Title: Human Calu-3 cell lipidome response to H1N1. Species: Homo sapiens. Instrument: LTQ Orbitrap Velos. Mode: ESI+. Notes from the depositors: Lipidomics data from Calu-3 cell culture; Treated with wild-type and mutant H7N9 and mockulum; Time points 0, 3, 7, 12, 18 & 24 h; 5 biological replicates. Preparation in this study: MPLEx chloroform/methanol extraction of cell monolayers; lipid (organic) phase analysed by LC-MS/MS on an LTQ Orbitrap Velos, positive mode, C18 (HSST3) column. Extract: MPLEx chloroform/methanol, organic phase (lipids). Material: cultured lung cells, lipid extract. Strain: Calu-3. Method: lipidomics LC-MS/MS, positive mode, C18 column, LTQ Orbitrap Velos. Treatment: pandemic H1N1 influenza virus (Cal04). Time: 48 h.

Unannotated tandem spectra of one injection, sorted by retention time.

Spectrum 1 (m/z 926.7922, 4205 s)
95.0842	1000
109.0998	613
121.0995	605
135.1149	533
184.0705	979
602.5123	526
603.5141	567
626.5095	627
627.5186	657
629.5335	811

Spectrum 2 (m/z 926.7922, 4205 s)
599.5942	70
602.5710	84
603.5707	81
626.5940	128
627.5826	164
628.5914	88
629.5786	101
645.4816	73
908.8295	161
909.8015	1000

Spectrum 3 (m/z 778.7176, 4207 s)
392.3626	618
479.3492	346
526.8262	297
576.8988	545
654.6581	1000
718.3958	273
720.9232	284
736.5437	279
751.0657	292
762.0583	313

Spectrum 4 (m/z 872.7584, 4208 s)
523.5579	121
549.5294	172
551.6025	185
573.5159	245
575.6611	217
577.5916	278
599.5507	307
601.6388	149
603.5787	174
855.7800	1000

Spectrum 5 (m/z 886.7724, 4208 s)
95.0842	378
109.0997	271
121.0994	235
123.1151	180
135.1148	243
184.0704	407
265.2487	203
587.4941	1000
589.5090	975
601.5096	896

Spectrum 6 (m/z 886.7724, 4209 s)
504.3582	234
510.7250	199
575.6102	227
587.7634	277
589.6571	249
629.6373	205
851.7450	190
863.9189	200
868.6890	533
869.9113	1000

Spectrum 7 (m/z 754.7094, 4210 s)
392.3414	567
393.2823	199
481.4986	349
495.4892	323
509.4514	340
613.6655	1000
695.7006	822
696.9233	278
736.6447	949
737.5743	340

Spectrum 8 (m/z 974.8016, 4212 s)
625.6227	67
627.6134	229
629.6792	1000
649.5683	146
651.6748	97
653.6671	349
675.5842	204
939.8877	74
957.2488	68
957.8896	891

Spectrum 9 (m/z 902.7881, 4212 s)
95.0841	207
97.0998	136
109.0996	127
121.0995	99
184.0704	1000
579.5158	100
602.5096	122
603.5216	339
604.5260	100
605.5322	109

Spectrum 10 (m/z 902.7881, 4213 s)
563.5616	305
564.6016	591
599.5329	567
603.5872	525
621.5642	882
623.5497	352
647.5497	872
649.5496	264
843.6792	309
885.8440	1000

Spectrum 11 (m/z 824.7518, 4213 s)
95.0843	346
109.0997	269
184.0704	1000
523.4635	279
524.4670	870
525.4702	779
550.4821	804
551.4863	891
578.5136	661
579.5162	894

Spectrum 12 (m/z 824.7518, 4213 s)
523.5405	324
524.5269	919
525.5186	916
549.5413	205
550.5631	697
551.5239	841
577.5596	197
578.5795	756
579.5588	1000
807.7971	376

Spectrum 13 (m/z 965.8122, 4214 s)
661.8434	272
709.5739	401
710.9368	234
908.1201	182
921.0033	243
930.0764	182
937.8842	168
948.1885	1000
949.1302	318
964.2708	312

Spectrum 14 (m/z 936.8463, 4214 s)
95.0843	334
109.0998	174
119.0839	171
121.0994	160
283.2588	487
311.2897	1000
339.2847	153
589.5095	180
615.5281	155
637.5056	170

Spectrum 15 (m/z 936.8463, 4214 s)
311.3405	1000
589.6101	432
599.5228	588
604.6936	450
628.5980	454
679.9379	464
838.6372	563
917.9677	490
918.9041	767
920.2683	632

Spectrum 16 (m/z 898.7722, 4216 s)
549.6184	90
551.5904	99
575.5964	98
577.5200	1000
599.5282	231
601.6213	80
603.6252	83
625.5669	313
863.8440	79
881.7981	976

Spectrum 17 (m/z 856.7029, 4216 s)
184.0837	1000
571.8191	312
573.7242	315
574.5731	251
601.5584	116
625.4997	136
626.7086	312
828.8586	114
838.0942	103
838.8489	261

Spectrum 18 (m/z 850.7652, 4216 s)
95.0842	296
184.0701	277
549.4791	253
550.4816	965
551.4857	1000
577.5025	321
578.5143	245
579.5162	211
604.5280	269
605.5306	396

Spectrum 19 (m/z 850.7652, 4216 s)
549.5329	278
550.5511	932
551.5365	1000
576.5524	187
577.5566	308
578.5503	273
579.5746	309
604.5914	282
605.5575	397
833.7373	491

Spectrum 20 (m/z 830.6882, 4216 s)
183.9812	1000
184.9800	16
546.5248	21
547.5543	27
548.5995	15
572.6581	24
573.6223	16
601.6359	32
689.7028	40
813.4088	15

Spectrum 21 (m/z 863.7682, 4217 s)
287.2231	533
313.3708	485
533.4838	725
534.6458	682
583.4513	1000
585.5420	516
597.5732	791
599.6037	575
611.6316	496
846.8086	743

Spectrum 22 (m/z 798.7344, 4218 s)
95.0840	40
184.0705	1000
219.2409	34
243.2713	36
346.1464	35
523.4586	68
524.4673	173
525.4701	218
552.4931	76
553.5008	88

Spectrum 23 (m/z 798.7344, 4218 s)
184.0832	33
496.5105	91
497.5061	61
523.5450	296
524.5141	898
525.5416	1000
551.6749	155
552.5929	515
553.5232	723
581.6214	82

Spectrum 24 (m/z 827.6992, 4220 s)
523.5292	96
543.5708	28
545.4590	762
549.4745	125
571.4923	1000
572.3575	39
573.5334	151
577.6135	104
599.5319	968
627.5685	31

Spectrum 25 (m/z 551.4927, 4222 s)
95.0843	1000
96.0875	141
97.0999	346
109.0997	658
121.0995	149
123.1151	336
135.1148	142
137.1304	158
239.2333	167
551.4923	563

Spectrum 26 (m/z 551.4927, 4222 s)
123.1468	114
137.0805	87
211.1975	154
212.1390	103
238.1896	90
239.1679	1000
265.2129	196
266.2368	214
267.2160	106
495.2598	153

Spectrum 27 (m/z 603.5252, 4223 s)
95.0843	1000
97.1000	550
109.0998	670
111.1154	262
121.0995	674
123.1152	267
135.1149	645
149.1303	321
265.2489	388
603.5259	580

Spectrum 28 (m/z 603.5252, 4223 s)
135.0386	55
149.0854	43
151.0901	29
163.1630	33
247.1775	199
265.2182	1000
321.2866	250
339.2845	260
529.5521	200
547.6187	62

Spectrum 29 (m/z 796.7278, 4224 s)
95.0842	136
109.0996	75
123.1154	54
184.0701	107
211.2023	104
239.2330	111
495.4305	156
523.4634	1000
551.4941	604
579.5261	81

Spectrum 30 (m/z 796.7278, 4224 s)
511.4211	344
523.4821	469
551.5367	1000
580.0911	52
687.6753	105
